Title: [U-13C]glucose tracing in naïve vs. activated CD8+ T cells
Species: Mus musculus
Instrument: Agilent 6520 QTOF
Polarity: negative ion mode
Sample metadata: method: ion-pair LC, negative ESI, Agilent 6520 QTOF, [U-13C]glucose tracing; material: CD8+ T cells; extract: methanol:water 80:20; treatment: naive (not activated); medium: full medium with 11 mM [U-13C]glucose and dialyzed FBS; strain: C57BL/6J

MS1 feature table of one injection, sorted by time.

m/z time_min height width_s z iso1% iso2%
898.684 6.52 3.2e3 1 - - -
1078.621 6.52 3.1e3 1 - - -
1018.644 6.52 3.0e3 2 - - -
909.675 6.52 2.9e3 1 - - -
789.715 6.52 2.8e3 1 - - -
1100.603 6.52 2.7e3 1 - - -
969.654 6.52 2.4e3 1 - - -
220.049 6.52 2.3e3 5 - - -
1029.633 6.52 2.0e3 1 - - -
1220.564 6.52 1.7e3 1 - - -
1089.615 6.52 1.6e3 1 - - -
1198.580 6.52 1.6e3 1 - - -
911.349 6.52 1.5e3 1 - - -
340.859 6.52 1.5e3 4 - - -
222.047 6.52 1.4e3 5 - - -
831.376 6.52 1.4e3 1 - - -
926.006 6.52 1.3e3 1 - - -
918.677 6.52 1.2e3 1 - - -
940.661 6.52 1.1e3 1 - - -
947.675 6.53 3.5e3 1 - - -
1116.621 6.53 3.2e3 1 - - -
1067.632 6.53 3.1e3 1 - - -
1007.653 6.53 3.0e3 1 - - -
1176.596 6.53 2.5e3 1 - - -
969.342 6.53 2.0e3 1 - - -
929.356 6.53 1.9e3 1 - - -
1009.323 6.53 1.9e3 1 - - -
856.710 6.53 1.8e3 1 - - -
889.369 6.53 1.7e3 1 - - -
944.011 6.53 1.6e3 1 - - -
976.668 6.53 1.5e3 1 - - -
983.994 6.53 1.4e3 1 - - -
1138.599 6.53 1.4e3 1 - - -
904.024 6.53 1.4e3 1 - - -
1187.588 6.53 1.4e3 1 - - -
991.323 6.53 1.3e3 1 - - -
1136.615 6.53 1.3e3 1 - - -
951.336 6.53 1.3e3 1 - - -
824.052 6.53 1.3e3 1 - - -
864.038 6.53 1.3e3 1 - - -
